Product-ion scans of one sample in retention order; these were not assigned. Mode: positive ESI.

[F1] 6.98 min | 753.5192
mz[467.2988] = 5
mz[487.3182] = 3
mz[519.2532] = 6
mz[612.4127] = 3
mz[670.4510] = 3
mz[685.4363] = 9
mz[686.4474] = 5
mz[728.4904] = 3
mz[750.4996] = 6
mz[750.7474] = 8
mz[751.0043] = 8
mz[751.2557] = 7
mz[751.5007] = 3
mz[753.5196] = 100

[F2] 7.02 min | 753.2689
mz[176.0432] = 3
mz[214.9525] = 3
mz[409.2580] = 3
mz[467.3071] = 3
mz[519.2577] = 5
mz[641.4343] = 4
mz[685.4369] = 7
mz[686.4349] = 5
mz[750.5026] = 8
mz[750.7572] = 5
mz[751.0010] = 10
mz[751.2520] = 4
mz[751.4977] = 3
mz[753.2673] = 100

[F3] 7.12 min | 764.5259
mz[102.0984] = 3
mz[214.9520] = 3
mz[496.3207] = 5
mz[685.4249] = 4
mz[744.8451] = 7
mz[745.1824] = 7
mz[745.5137] = 5
mz[745.8522] = 3
mz[753.0187] = 11
mz[753.2697] = 20
mz[753.5181] = 10
mz[753.7707] = 6
mz[761.5121] = 4
mz[764.5275] = 100

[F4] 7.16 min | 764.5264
mz[254.9681] = 4
mz[454.9759] = 3
mz[467.3056] = 4
mz[685.4290] = 4
mz[744.8474] = 6
mz[745.1811] = 5
mz[745.5058] = 4
mz[753.0164] = 11
mz[753.2681] = 17
mz[753.5149] = 12
mz[753.7734] = 4
mz[761.7530] = 3
mz[761.9178] = 3
mz[764.5254] = 100

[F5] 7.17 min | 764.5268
mz[102.0984] = 3
mz[214.9533] = 3
mz[496.3286] = 3
mz[554.3729] = 3
mz[641.4386] = 3
mz[685.4319] = 3
mz[744.8531] = 3
mz[745.1855] = 3
mz[745.5104] = 4
mz[753.0158] = 12
mz[753.2678] = 12
mz[753.5200] = 8
mz[753.7651] = 4
mz[764.5265] = 100

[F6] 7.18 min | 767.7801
mz[753.0168] = 30
mz[753.2674] = 33
mz[753.5179] = 28
mz[753.7702] = 18
mz[754.0235] = 10
mz[764.1916] = 56
mz[764.2710] = 10
mz[764.5252] = 100
mz[764.8611] = 79
mz[765.0195] = 7
mz[765.1972] = 39
mz[765.2629] = 11
mz[765.5269] = 18
mz[767.7789] = 51

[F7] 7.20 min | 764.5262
mz[380.2406] = 4
mz[409.2562] = 3
mz[467.3094] = 3
mz[525.3485] = 5
mz[554.3712] = 4
mz[685.4385] = 6
mz[744.8437] = 4
mz[745.1753] = 3
mz[753.0119] = 14
mz[753.2689] = 20
mz[753.5153] = 11
mz[753.7699] = 3
mz[754.0144] = 4
mz[764.5257] = 100

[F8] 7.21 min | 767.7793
mz[753.0178] = 23
mz[753.2673] = 31
mz[753.5197] = 32
mz[753.7689] = 20
mz[754.0204] = 10
mz[764.1919] = 67
mz[764.2717] = 9
mz[764.5262] = 100
mz[764.7784] = 7
mz[764.8618] = 81
mz[765.1931] = 33
mz[765.2776] = 7
mz[765.5251] = 22
mz[767.7802] = 46

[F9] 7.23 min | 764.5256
mz[186.1040] = 3
mz[409.2586] = 4
mz[438.2780] = 3
mz[496.3322] = 4
mz[496.8267] = 3
mz[685.4367] = 5
mz[699.4739] = 3
mz[744.8486] = 3
mz[745.1787] = 3
mz[753.0164] = 12
mz[753.2721] = 17
mz[753.5189] = 12
mz[753.7701] = 4
mz[764.5251] = 100

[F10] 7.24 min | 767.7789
mz[753.0187] = 23
mz[753.2653] = 33
mz[753.5203] = 37
mz[753.7688] = 21
mz[754.0203] = 11
mz[764.1913] = 65
mz[764.2780] = 11
mz[764.5266] = 100
mz[764.8595] = 73
mz[765.1945] = 42
mz[765.2640] = 8
mz[765.5209] = 23
mz[765.8639] = 9
mz[767.7776] = 58

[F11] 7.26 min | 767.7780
mz[753.0186] = 18
mz[753.2684] = 29
mz[753.5179] = 32
mz[753.7693] = 14
mz[754.0200] = 9
mz[764.1915] = 66
mz[764.2714] = 7
mz[764.5255] = 100
mz[764.7726] = 8
mz[764.8603] = 70
mz[765.1956] = 37
mz[765.2700] = 8
mz[765.5272] = 25
mz[767.7779] = 48

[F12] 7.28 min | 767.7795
mz[753.0147] = 19
mz[753.2646] = 31
mz[753.5182] = 27
mz[753.7687] = 20
mz[754.0163] = 10
mz[764.1924] = 55
mz[764.2686] = 8
mz[764.5260] = 100
mz[764.8610] = 72
mz[765.0221] = 8
mz[765.1958] = 36
mz[765.2742] = 8
mz[765.5278] = 20
mz[767.7800] = 47

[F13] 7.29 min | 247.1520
mz[107.0331] = 11
mz[124.0607] = 100
mz[125.0646] = 8
mz[148.0637] = 22

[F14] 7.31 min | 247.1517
mz[107.0314] = 11
mz[124.0612] = 100
mz[125.0658] = 4
mz[148.0632] = 17
mz[165.0918] = 7

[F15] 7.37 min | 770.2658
mz[685.4351] = 5
mz[686.4397] = 5
mz[753.0154] = 29
mz[753.2689] = 57
mz[753.5205] = 39
mz[753.7748] = 30
mz[754.0231] = 12
mz[754.2699] = 9
mz[758.3283] = 4
mz[767.5282] = 61
mz[767.7770] = 100
mz[768.0306] = 88
mz[768.2805] = 70
mz[768.5319] = 23

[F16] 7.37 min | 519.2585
mz[104.9656] = 4
mz[175.0171] = 3
mz[184.8694] = 11
mz[186.9743] = 2
mz[228.9714] = 2
mz[516.3676] = 2
mz[517.3716] = 3
mz[517.4617] = 4
mz[519.2574] = 100

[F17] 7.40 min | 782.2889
mz[764.1946] = 80
mz[764.5302] = 79
mz[764.8627] = 37
mz[767.5258] = 45
mz[767.7811] = 79
mz[768.0294] = 80
mz[768.2830] = 40
mz[778.5380] = 28
mz[778.7831] = 67
mz[779.0392] = 74
mz[779.2810] = 57
mz[779.5336] = 38
mz[779.7861] = 33
mz[782.2862] = 100

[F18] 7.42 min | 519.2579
mz[104.9658] = 5
mz[160.9975] = 2
mz[176.0426] = 3
mz[184.8707] = 11
mz[237.0947] = 2
mz[240.9516] = 3
mz[437.2331] = 2
mz[503.2226] = 2
mz[517.3711] = 4
mz[517.4283] = 2
mz[519.2593] = 100

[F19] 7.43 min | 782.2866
mz[753.2673] = 33
mz[764.1901] = 71
mz[764.5270] = 85
mz[764.8580] = 39
mz[767.5285] = 49
mz[767.7758] = 69
mz[768.0305] = 74
mz[768.2798] = 49
mz[778.5377] = 26
mz[778.7864] = 85
mz[779.0342] = 100
mz[779.2865] = 62
mz[779.5337] = 41
mz[782.2880] = 89

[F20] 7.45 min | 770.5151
mz[685.4393] = 8
mz[753.0219] = 31
mz[753.2679] = 64
mz[753.5214] = 47
mz[753.7726] = 30
mz[754.0168] = 18
mz[754.2711] = 6
mz[767.2719] = 7
mz[767.5280] = 69
mz[767.7797] = 100
mz[768.0308] = 93
mz[768.2812] = 63
mz[768.5308] = 30
mz[768.7805] = 20

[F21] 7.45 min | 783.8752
mz[753.2651] = 17
mz[753.5162] = 21
mz[764.1938] = 49
mz[764.5250] = 55
mz[764.8635] = 34
mz[765.1956] = 18
mz[767.5297] = 38
mz[767.7799] = 69
mz[768.0300] = 67
mz[768.2844] = 31
mz[768.5298] = 19
mz[782.0378] = 53
mz[782.2899] = 83
mz[783.8762] = 100

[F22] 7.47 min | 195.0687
mz[83.0272] = 7
mz[109.0139] = 4
mz[110.0436] = 41
mz[123.0165] = 18
mz[138.0415] = 100
mz[195.0671] = 26

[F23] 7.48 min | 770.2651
mz[685.4390] = 5
mz[753.0172] = 33
mz[753.2675] = 52
mz[753.5170] = 46
mz[753.7682] = 33
mz[754.0194] = 13
mz[754.2713] = 8
mz[767.2736] = 6
mz[767.5267] = 57
mz[767.7775] = 100
mz[768.0284] = 87
mz[768.2820] = 57
mz[768.5292] = 37

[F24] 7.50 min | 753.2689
mz[409.2549] = 2
mz[415.9337] = 3
mz[473.9729] = 2
mz[496.3264] = 3
mz[519.2607] = 3
mz[612.9095] = 2
mz[641.4352] = 3
mz[641.9370] = 2
mz[685.4385] = 11
mz[686.4412] = 6
mz[699.9781] = 2
mz[750.4971] = 3
mz[750.7015] = 3
mz[753.2679] = 100

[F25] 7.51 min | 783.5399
mz[753.0165] = 17
mz[753.2663] = 17
mz[753.5157] = 19
mz[753.7635] = 13
mz[764.1920] = 34
mz[764.5270] = 55
mz[764.8607] = 28
mz[765.1912] = 17
mz[767.5256] = 51
mz[767.7777] = 50
mz[768.0304] = 41
mz[768.2800] = 24
mz[782.0359] = 40
mz[783.5386] = 100

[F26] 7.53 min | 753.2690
mz[88.0811] = 2
mz[380.2413] = 3
mz[438.2796] = 2
mz[467.3014] = 2
mz[473.9739] = 2
mz[496.3338] = 2
mz[519.2602] = 4
mz[525.3480] = 3
mz[612.4127] = 2
mz[641.4340] = 2
mz[685.4334] = 7
mz[686.4398] = 4
mz[750.4974] = 2
mz[753.2682] = 100

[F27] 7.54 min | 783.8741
mz[753.0173] = 16
mz[753.2712] = 30
mz[753.5170] = 15
mz[764.1922] = 45
mz[764.5297] = 56
mz[764.8605] = 26
mz[767.5255] = 37
mz[767.7775] = 52
mz[768.0311] = 54
mz[768.2844] = 33
mz[768.5243] = 19
mz[782.0385] = 61
mz[782.2904] = 77
mz[783.8735] = 100

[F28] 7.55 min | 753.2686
mz[254.9689] = 2
mz[380.2375] = 2
mz[438.2816] = 2
mz[467.3030] = 2
mz[467.8130] = 2
mz[496.3284] = 2
mz[519.2578] = 4
mz[525.3420] = 2
mz[554.3719] = 3
mz[583.3932] = 3
mz[685.4343] = 9
mz[686.4391] = 4
mz[699.4722] = 2
mz[753.2687] = 100

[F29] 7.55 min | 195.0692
mz[83.0299] = 5
mz[109.0134] = 5
mz[110.0434] = 29
mz[111.0282] = 5
mz[123.0147] = 15
mz[138.0417] = 100
mz[139.0479] = 6
mz[195.0680] = 24

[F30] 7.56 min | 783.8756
mz[753.2663] = 23
mz[753.5165] = 15
mz[753.7687] = 11
mz[764.1885] = 34
mz[764.5292] = 35
mz[764.8610] = 23
mz[765.1984] = 15
mz[767.5250] = 30
mz[767.7781] = 68
mz[768.0298] = 58
mz[768.2808] = 39
mz[782.0394] = 44
mz[782.2894] = 65
mz[783.8737] = 100

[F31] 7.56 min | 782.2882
mz[753.2672] = 31
mz[764.1908] = 25
mz[764.5246] = 42
mz[767.5265] = 41
mz[767.7790] = 86
mz[768.0313] = 81
mz[768.2803] = 53
mz[768.5280] = 38
mz[778.5320] = 31
mz[778.7837] = 67
mz[779.0338] = 78
mz[779.2898] = 34
mz[779.5319] = 32
mz[782.2903] = 100

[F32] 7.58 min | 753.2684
mz[157.1005] = 2
mz[496.3252] = 3
mz[519.2555] = 3
mz[525.3482] = 3
mz[554.3682] = 3
mz[583.3883] = 2
mz[583.8838] = 2
mz[612.4242] = 3
mz[685.4385] = 10
mz[686.4432] = 5
mz[729.0006] = 2
mz[750.3061] = 3
mz[750.7037] = 2
mz[753.2673] = 100

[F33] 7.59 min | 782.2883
mz[753.2691] = 25
mz[764.1904] = 32
mz[764.5253] = 39
mz[764.8654] = 25
mz[767.5259] = 57
mz[767.7771] = 78
mz[768.0274] = 95
mz[768.2832] = 71
mz[778.5352] = 34
mz[778.7850] = 62
mz[779.0342] = 78
mz[779.2843] = 53
mz[779.5369] = 45
mz[782.2847] = 100

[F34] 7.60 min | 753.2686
mz[88.0806] = 2
mz[409.2589] = 2
mz[473.9767] = 3
mz[519.2568] = 3
mz[525.3478] = 2
mz[525.8492] = 2
mz[554.3743] = 2
mz[583.3899] = 2
mz[612.4109] = 2
mz[641.4313] = 2
mz[685.4338] = 8
mz[686.4359] = 5
mz[699.4856] = 2
mz[753.2675] = 100

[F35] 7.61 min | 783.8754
mz[753.0136] = 13
mz[753.2703] = 24
mz[753.5168] = 14
mz[764.1946] = 20
mz[764.5246] = 22
mz[764.8576] = 14
mz[767.5276] = 32
mz[767.7769] = 51
mz[768.0297] = 54
mz[768.2816] = 28
mz[768.5249] = 15
mz[782.0386] = 44
mz[782.2888] = 74
mz[783.8721] = 100

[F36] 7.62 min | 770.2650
mz[685.4358] = 10
mz[686.4349] = 5
mz[753.0179] = 30
mz[753.2687] = 39
mz[753.5206] = 37
mz[753.7710] = 32
mz[754.0208] = 16
mz[754.2728] = 7
mz[767.2768] = 4
mz[767.5288] = 58
mz[767.7798] = 92
mz[768.0307] = 100
mz[768.2786] = 59
mz[768.5310] = 37

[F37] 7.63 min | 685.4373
mz[104.9624] = 1
mz[172.9579] = 1
mz[176.0477] = 1
mz[186.9782] = 1
mz[519.2601] = 2
mz[520.2664] = 1
mz[647.3662] = 1
mz[685.4373] = 100

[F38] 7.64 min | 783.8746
mz[753.2639] = 14
mz[753.5191] = 16
mz[753.7643] = 11
mz[764.1917] = 19
mz[764.5237] = 25
mz[764.8576] = 11
mz[767.5291] = 33
mz[767.7761] = 43
mz[768.0312] = 36
mz[768.2793] = 30
mz[768.5279] = 13
mz[782.0378] = 23
mz[782.2910] = 56
mz[783.8742] = 100

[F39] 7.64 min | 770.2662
mz[685.4370] = 7
mz[753.0176] = 25
mz[753.2681] = 43
mz[753.5201] = 35
mz[753.7703] = 26
mz[754.0191] = 13
mz[754.2698] = 7
mz[767.0250] = 4
mz[767.2734] = 4
mz[767.5291] = 63
mz[767.7797] = 100
mz[768.0294] = 94
mz[768.2792] = 55
mz[768.5275] = 36

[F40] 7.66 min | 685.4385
mz[172.9572] = 1
mz[228.9662] = 1
mz[519.2645] = 1
mz[647.3652] = 3
mz[648.3680] = 1
mz[685.4382] = 100

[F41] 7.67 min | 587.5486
mz[104.9645] = 2
mz[172.9607] = 2
mz[175.0128] = 1
mz[176.0469] = 3
mz[184.8703] = 2
mz[186.9758] = 2
mz[214.9511] = 1
mz[254.9700] = 2
mz[519.2612] = 25
mz[520.2629] = 8
mz[521.2656] = 2
mz[585.5345] = 1
mz[587.5487] = 100

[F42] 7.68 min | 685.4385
mz[104.9627] = 1
mz[172.9598] = 1
mz[186.9773] = 1
mz[240.9508] = 1
mz[519.2609] = 1
mz[647.3647] = 4
mz[648.3696] = 1
mz[685.4387] = 100

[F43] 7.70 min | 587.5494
mz[90.9448] = 2
mz[104.9635] = 3
mz[172.9596] = 2
mz[175.0156] = 1
mz[176.0454] = 3
mz[186.9759] = 1
mz[254.9685] = 2
mz[519.2600] = 29
mz[520.2617] = 9
mz[521.2663] = 2
mz[585.5324] = 3
mz[587.5480] = 100

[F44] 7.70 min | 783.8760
mz[753.0192] = 8
mz[753.2653] = 14
mz[753.5223] = 10
mz[764.1950] = 8
mz[764.5311] = 11
mz[767.5286] = 26
mz[767.7811] = 49
mz[768.0309] = 40
mz[768.2830] = 16
mz[768.5278] = 9
mz[768.7860] = 7
mz[782.0380] = 41
mz[782.2916] = 56
mz[783.8757] = 100

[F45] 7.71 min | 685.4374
mz[104.9650] = 1
mz[172.9601] = 1
mz[186.9753] = 1
mz[228.9658] = 1
mz[519.2579] = 1
mz[520.2633] = 1
mz[647.3647] = 7
mz[648.3665] = 2
mz[685.4365] = 100

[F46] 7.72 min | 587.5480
mz[104.9632] = 4
mz[158.9449] = 3
mz[172.9559] = 2
mz[176.0436] = 2
mz[186.9761] = 5
mz[251.1121] = 1
mz[254.9704] = 2
mz[519.2593] = 34
mz[520.2597] = 10
mz[521.2628] = 2
mz[585.5324] = 2
mz[587.5481] = 100

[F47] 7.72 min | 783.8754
mz[647.3602] = 11
mz[753.0135] = 13
mz[753.2685] = 12
mz[753.5227] = 11
mz[764.1955] = 8
mz[764.5245] = 12
mz[767.5282] = 25
mz[767.7785] = 42
mz[768.0316] = 47
mz[768.2846] = 18
mz[768.5325] = 12
mz[782.0396] = 47
mz[782.2894] = 59
mz[783.8743] = 100

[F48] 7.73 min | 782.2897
mz[647.3626] = 21
mz[753.2706] = 24
mz[767.5277] = 60
mz[767.7767] = 89
mz[768.0289] = 82
mz[768.2839] = 57
mz[768.5283] = 37
mz[778.5329] = 38
mz[778.7853] = 68
mz[779.0362] = 100
mz[779.2851] = 65
mz[779.5366] = 34
mz[779.7772] = 34
mz[782.2887] = 96

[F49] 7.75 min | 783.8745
mz[647.3685] = 8
mz[753.0150] = 9
mz[753.2695] = 8
mz[753.5185] = 15
mz[764.5201] = 9
mz[767.5284] = 23
mz[767.7759] = 41
mz[768.0275] = 36
mz[768.2810] = 17
mz[768.5319] = 13
mz[768.7808] = 6
mz[782.0370] = 28
mz[782.2882] = 49
mz[783.8726] = 100

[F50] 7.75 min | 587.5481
mz[64.9438] = 2
mz[104.9646] = 3
mz[172.9583] = 2
mz[176.0434] = 3
mz[186.9763] = 3
mz[228.9684] = 1
mz[240.9969] = 2
mz[354.9683] = 1
mz[519.2576] = 30
mz[520.2626] = 10
mz[521.2631] = 3
mz[585.4486] = 2
mz[585.5190] = 2
mz[587.5486] = 100

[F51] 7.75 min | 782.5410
mz[753.2644] = 21
mz[764.5262] = 26
mz[767.5241] = 61
mz[767.7754] = 83
mz[768.0297] = 68
mz[768.2781] = 52
mz[768.5336] = 27
mz[778.7838] = 66
mz[779.0340] = 61
mz[779.2872] = 56
mz[779.5348] = 39
mz[779.7816] = 28
mz[780.0305] = 24
mz[782.5390] = 100

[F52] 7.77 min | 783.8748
mz[647.3660] = 6
mz[753.0182] = 7
mz[753.2690] = 11
mz[753.5209] = 9
mz[764.5175] = 6
mz[767.5258] = 22
mz[767.7791] = 38
mz[768.0316] = 32
mz[768.2794] = 20
mz[768.5330] = 12
mz[768.7667] = 5
mz[782.0372] = 34
mz[782.2924] = 55
mz[783.8754] = 100

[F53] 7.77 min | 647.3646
mz[90.9459] = 2
mz[104.9644] = 5
mz[172.9584] = 5
mz[176.0458] = 4
mz[186.9737] = 2
mz[214.9518] = 4
mz[228.9650] = 2
mz[254.9670] = 4
mz[608.4191] = 10
mz[609.4220] = 6
mz[612.4041] = 2
mz[644.5577] = 2
mz[645.5452] = 3
mz[647.3631] = 100

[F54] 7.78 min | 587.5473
mz[104.9627] = 4
mz[166.9867] = 2
mz[172.9563] = 3
mz[176.0451] = 2
mz[184.8700] = 2
mz[186.9760] = 3
mz[228.9669] = 2
mz[519.2595] = 39
mz[520.2623] = 11
mz[585.5394] = 3
mz[587.5468] = 100

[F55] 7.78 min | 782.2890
mz[753.2705] = 20
mz[767.5258] = 50
mz[767.7783] = 84
mz[768.0304] = 54
mz[768.2787] = 42
mz[768.5306] = 31
mz[778.5350] = 37
mz[778.7844] = 69
mz[779.0355] = 80
mz[779.2902] = 61
mz[779.5314] = 50
mz[779.7848] = 21
mz[780.5613] = 26
mz[782.2878] = 100

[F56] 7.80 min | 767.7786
mz[685.4374] = 7
mz[686.4413] = 6
mz[753.0151] = 32
mz[753.2697] = 45
mz[753.5182] = 45
mz[753.7708] = 19
mz[754.0203] = 16
mz[764.1926] = 10
mz[764.2775] = 7
mz[764.5255] = 20
mz[764.8594] = 12
mz[765.1937] = 7
mz[765.5181] = 8
mz[767.7792] = 100

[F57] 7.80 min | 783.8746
mz[753.0117] = 11
mz[753.2712] = 10
mz[753.5176] = 12
mz[764.5334] = 7
mz[767.5239] = 25
mz[767.7795] = 48
mz[768.0291] = 38
mz[768.2784] = 28
mz[768.5256] = 10
mz[780.5587] = 9
mz[781.5464] = 6
mz[782.0362] = 38
mz[782.2900] = 51
mz[783.8737] = 100

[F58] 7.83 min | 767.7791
mz[685.4361] = 7
mz[686.4343] = 5
mz[753.0177] = 26
mz[753.2677] = 44
mz[753.5179] = 39
mz[753.7693] = 27
mz[754.0220] = 12
mz[754.2667] = 5
mz[764.1971] = 9
mz[764.2762] = 5
mz[764.5273] = 19
mz[764.8594] = 10
mz[765.5178] = 7
mz[767.7775] = 100

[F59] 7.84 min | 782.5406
mz[753.0222] = 21
mz[753.2705] = 21
mz[767.5291] = 57
mz[767.7802] = 78
mz[768.0280] = 100
mz[768.2779] = 56
mz[768.5271] = 28
mz[778.7844] = 66
mz[779.0350] = 69
mz[779.2870] = 49
mz[779.5364] = 39
mz[779.7686] = 28
mz[780.0354] = 18
mz[782.5395] = 96

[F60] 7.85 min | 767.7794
mz[685.4373] = 10
mz[753.0187] = 25
mz[753.2670] = 36
mz[753.5182] = 35
mz[753.7707] = 18
mz[754.0159] = 11
mz[764.1977] = 6
mz[764.2744] = 7
mz[764.5275] = 14
mz[764.7808] = 4
mz[764.8643] = 8
mz[765.2632] = 4
mz[765.5195] = 5
mz[767.7798] = 100

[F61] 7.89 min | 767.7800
mz[685.4360] = 10
mz[686.4442] = 6
mz[753.0200] = 27
mz[753.2674] = 32
mz[753.5220] = 36
mz[753.7718] = 28
mz[754.0192] = 14
mz[754.2700] = 5
mz[764.2745] = 7
mz[764.5256] = 16
mz[764.8600] = 7
mz[765.1676] = 4
mz[765.5245] = 5
mz[767.7789] = 100

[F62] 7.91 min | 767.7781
mz[467.3016] = 5
mz[685.4409] = 9
mz[686.4406] = 5
mz[753.0165] = 28
mz[753.2682] = 46
mz[753.5197] = 35
mz[753.7697] = 24
mz[754.0214] = 9
mz[764.2751] = 6
mz[764.5229] = 11
mz[764.7754] = 5
mz[765.0262] = 4
mz[765.5191] = 6
mz[767.7789] = 100

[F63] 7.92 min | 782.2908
mz[753.2654] = 21
mz[767.5251] = 46
mz[767.7762] = 76
mz[768.0286] = 60
mz[768.2803] = 35
mz[768.5258] = 22
mz[778.5340] = 43
mz[778.7835] = 68
mz[779.0362] = 85
mz[779.2871] = 48
mz[779.5311] = 31
mz[779.7848] = 27
mz[780.0280] = 25
mz[782.2910] = 100

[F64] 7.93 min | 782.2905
mz[753.2611] = 19
mz[767.5279] = 47
mz[767.7783] = 87
mz[768.0300] = 78
mz[768.2790] = 62
mz[768.5323] = 27
mz[778.5353] = 26
mz[778.7836] = 87
mz[779.0361] = 86
mz[779.2833] = 57
mz[779.5316] = 46
mz[779.7834] = 46
mz[780.0175] = 17
mz[782.2901] = 100

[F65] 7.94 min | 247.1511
mz[107.0306] = 10
mz[124.0608] = 100
mz[125.0649] = 9
mz[148.0634] = 34
mz[165.0878] = 6

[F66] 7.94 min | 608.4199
mz[90.9452] = 5
mz[104.9644] = 6
mz[158.9412] = 6
mz[172.9573] = 15
mz[176.0433] = 5
mz[176.9939] = 8
mz[184.8683] = 6
mz[186.9748] = 8
mz[214.9523] = 6
mz[226.9354] = 4
mz[228.9706] = 5
mz[240.9522] = 7
mz[254.9696] = 6
mz[608.4202] = 100

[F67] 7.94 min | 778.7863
mz[117.0624] = 10
mz[380.7390] = 9
mz[447.2934] = 8
mz[467.3107] = 9
mz[551.7024] = 9
mz[554.3734] = 11
mz[583.3914] = 8
mz[699.4772] = 9
mz[753.5220] = 10
mz[767.5259] = 25
mz[767.7780] = 34
mz[768.0270] = 15
mz[768.2823] = 10
mz[778.7845] = 100

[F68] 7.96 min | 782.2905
mz[753.2708] = 14
mz[767.5292] = 57
mz[767.7779] = 75
mz[768.0311] = 67
mz[768.2800] = 44
mz[768.5281] = 23
mz[778.5344] = 39
mz[778.7838] = 77
mz[779.0366] = 80
mz[779.2889] = 58
mz[779.5395] = 34
mz[779.7806] = 23
mz[780.0262] = 15
mz[782.2893] = 100

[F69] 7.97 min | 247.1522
mz[83.0309] = 6
mz[107.0316] = 17
mz[124.0610] = 100
mz[148.0633] = 36
mz[165.0930] = 11
mz[166.9862] = 5

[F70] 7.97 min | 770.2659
mz[685.4376] = 8
mz[753.0165] = 17
mz[753.2685] = 37
mz[753.5208] = 27
mz[753.7712] = 15
mz[754.0195] = 11
mz[767.2751] = 4
mz[767.5295] = 61
mz[767.7795] = 100
mz[768.0309] = 88
mz[768.2812] = 56
mz[768.5306] = 29

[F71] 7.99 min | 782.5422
mz[753.2643] = 21
mz[767.5287] = 69
mz[767.7800] = 86
mz[768.0285] = 94
mz[768.2787] = 63
mz[768.5280] = 39
mz[778.7852] = 59
mz[779.0342] = 100
mz[779.2867] = 59
mz[779.5327] = 56
mz[779.7852] = 25
mz[780.0270] = 31
mz[780.2773] = 20
mz[782.5395] = 100

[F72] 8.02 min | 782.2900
mz[753.2618] = 15
mz[767.5284] = 42
mz[767.7778] = 89
mz[768.0286] = 73
mz[768.2772] = 38
mz[768.5237] = 19
mz[778.5342] = 41
mz[778.7875] = 81
mz[779.0352] = 78
mz[779.2855] = 51
mz[779.5334] = 45
mz[779.7786] = 19
mz[780.2822] = 26
mz[782.2898] = 100

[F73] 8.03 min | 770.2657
mz[685.4365] = 8
mz[686.4478] = 4
mz[753.0159] = 23
mz[753.2703] = 29
mz[753.5182] = 25
mz[753.7716] = 20
mz[754.0223] = 10
mz[754.2736] = 5
mz[767.2702] = 5
mz[767.5272] = 73
mz[767.7784] = 97
mz[768.0284] = 100
mz[768.2800] = 70
mz[768.5319] = 36

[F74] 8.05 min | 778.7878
mz[409.2606] = 12
mz[438.2812] = 8
mz[467.3027] = 8
mz[493.3260] = 9
mz[525.3487] = 11
mz[554.8765] = 7
mz[728.9981] = 7
mz[737.5063] = 7
mz[767.5284] = 42
mz[767.7806] = 33
mz[768.0342] = 18
mz[768.2745] = 7
mz[768.5287] = 7
mz[778.7849] = 100

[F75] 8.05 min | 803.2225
mz[753.5207] = 15
mz[767.5302] = 22
mz[767.7790] = 45
mz[768.0292] = 27
mz[768.2847] = 25
mz[782.2933] = 21
mz[782.5422] = 32
mz[782.7955] = 28
mz[783.5421] = 43
mz[783.8749] = 52
mz[784.2098] = 31
mz[800.7995] = 17
mz[801.0479] = 23
mz[803.2232] = 100

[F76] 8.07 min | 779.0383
mz[116.1164] = 17
mz[409.2617] = 9
mz[467.3030] = 13
mz[525.3474] = 12
mz[753.5208] = 11
mz[764.2690] = 9
mz[764.5246] = 10
mz[767.5276] = 30
mz[767.7796] = 30
mz[768.0284] = 31
mz[768.2813] = 15
mz[768.5334] = 10
mz[777.1166] = 10
mz[779.0378] = 100

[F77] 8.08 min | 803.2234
mz[753.2742] = 16
mz[767.5269] = 20
mz[767.7786] = 33
mz[768.0307] = 31
mz[768.2822] = 19
mz[782.2946] = 15
mz[782.5386] = 33
mz[782.7939] = 27
mz[783.5388] = 47
mz[783.8748] = 36
mz[784.2104] = 24
mz[800.5546] = 13
mz[801.0503] = 16
mz[803.2219] = 100

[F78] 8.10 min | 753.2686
mz[88.0820] = 3
mz[351.2160] = 3
mz[435.2798] = 3
mz[438.2780] = 3
mz[473.9744] = 2
mz[519.2556] = 2
mz[525.3497] = 2
mz[554.3703] = 3
mz[641.4290] = 3
mz[685.4371] = 16
mz[686.4411] = 7
mz[687.4385] = 3
mz[751.1130] = 3
mz[753.2668] = 100

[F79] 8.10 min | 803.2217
mz[753.2635] = 22
mz[767.5298] = 29
mz[767.7773] = 33
mz[768.0275] = 38
mz[768.2819] = 19
mz[782.2873] = 24
mz[782.5370] = 35
mz[782.7903] = 26
mz[783.0440] = 21
mz[783.5399] = 34
mz[783.8733] = 38
mz[784.2071] = 21
mz[801.2945] = 19
mz[803.2228] = 100

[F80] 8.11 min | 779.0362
mz[116.1164] = 12
mz[409.2560] = 13
mz[438.2815] = 11
mz[496.3340] = 13
mz[525.3440] = 10
mz[525.8503] = 9
mz[699.4820] = 11
mz[757.5230] = 11
mz[767.5247] = 43
mz[767.7800] = 53
mz[768.0324] = 37
mz[768.2714] = 24
mz[777.5140] = 12
mz[779.0328] = 100

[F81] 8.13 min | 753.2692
mz[88.0816] = 3
mz[254.9688] = 3
mz[380.2367] = 2
mz[409.2592] = 4
mz[438.2791] = 2
mz[525.3435] = 2
mz[525.8502] = 2
mz[554.3670] = 3
mz[612.4197] = 2
mz[685.4406] = 16
mz[686.4409] = 7
mz[750.5112] = 4
mz[751.0032] = 2
mz[753.2688] = 100

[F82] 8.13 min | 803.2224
mz[767.5245] = 22
mz[767.7816] = 43
mz[768.0335] = 38
mz[768.2794] = 22
mz[782.2869] = 25
mz[782.5399] = 29
mz[782.7917] = 19
mz[783.0444] = 17
mz[783.5374] = 31
mz[783.8745] = 39
mz[784.2072] = 27
mz[784.5400] = 14
mz[801.0506] = 18
mz[803.2220] = 100

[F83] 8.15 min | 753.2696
mz[88.0812] = 3
mz[415.9329] = 3
mz[416.2701] = 2
mz[435.2805] = 2
mz[467.8061] = 2
mz[493.3242] = 2
mz[496.3265] = 3
mz[519.2585] = 3
mz[670.4544] = 2
mz[685.4395] = 19
mz[686.4417] = 7
mz[687.4500] = 3
mz[750.5025] = 4
mz[753.2681] = 100

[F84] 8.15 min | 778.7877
mz[186.1035] = 9
mz[438.2817] = 11
mz[467.3043] = 8
mz[496.3278] = 8
mz[554.3732] = 7
mz[583.3888] = 7
mz[670.4664] = 8
mz[767.5317] = 22
mz[767.7758] = 29
mz[768.0257] = 11
mz[768.2820] = 12
mz[776.9231] = 8
mz[777.1245] = 7
mz[778.7891] = 100

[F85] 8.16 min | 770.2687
mz[685.4420] = 8
mz[753.0216] = 12
mz[753.2684] = 23
mz[753.5200] = 23
mz[753.7681] = 16
mz[754.0221] = 8
mz[767.5282] = 69
mz[767.7796] = 100
mz[768.0310] = 95
mz[768.2816] = 58
mz[768.5301] = 30

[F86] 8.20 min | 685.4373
mz[685.4365] = 100

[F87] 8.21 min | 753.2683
mz[88.0818] = 10
mz[438.2831] = 4
mz[496.3229] = 3
mz[519.2639] = 2
mz[554.3744] = 3
mz[612.4154] = 3
mz[685.4355] = 62
mz[686.4412] = 38
mz[687.4446] = 5
mz[688.4524] = 3
mz[750.5175] = 3
mz[753.2676] = 100

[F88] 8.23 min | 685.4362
mz[685.4356] = 100

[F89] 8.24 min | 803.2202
mz[767.5244] = 18
mz[767.7748] = 22
mz[768.0286] = 27
mz[768.2819] = 10
mz[768.5337] = 11
mz[782.2853] = 13
mz[782.5435] = 20
mz[782.7887] = 17
mz[783.0386] = 10
mz[783.8677] = 15
mz[800.5455] = 10
mz[800.7960] = 12
mz[801.0443] = 11
mz[803.2189] = 100

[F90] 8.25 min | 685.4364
mz[685.4363] = 100

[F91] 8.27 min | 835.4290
mz[685.4360] = 100
mz[686.4390] = 44
mz[687.4429] = 12

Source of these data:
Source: Paenibacillus
MS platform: impact HD
Study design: Paenibacillus cultures were grown in nutrient broth or BHI medium supplemented with coffee extracts or other additives (S1, S2) at several doses. Cultures were sampled at 48 h and 96 h to see how additives change the metabolome.
Medium: Nutrient Broth
Treatment: coffee extract
Material: bacterial culture extract
Time: 48 h
Project: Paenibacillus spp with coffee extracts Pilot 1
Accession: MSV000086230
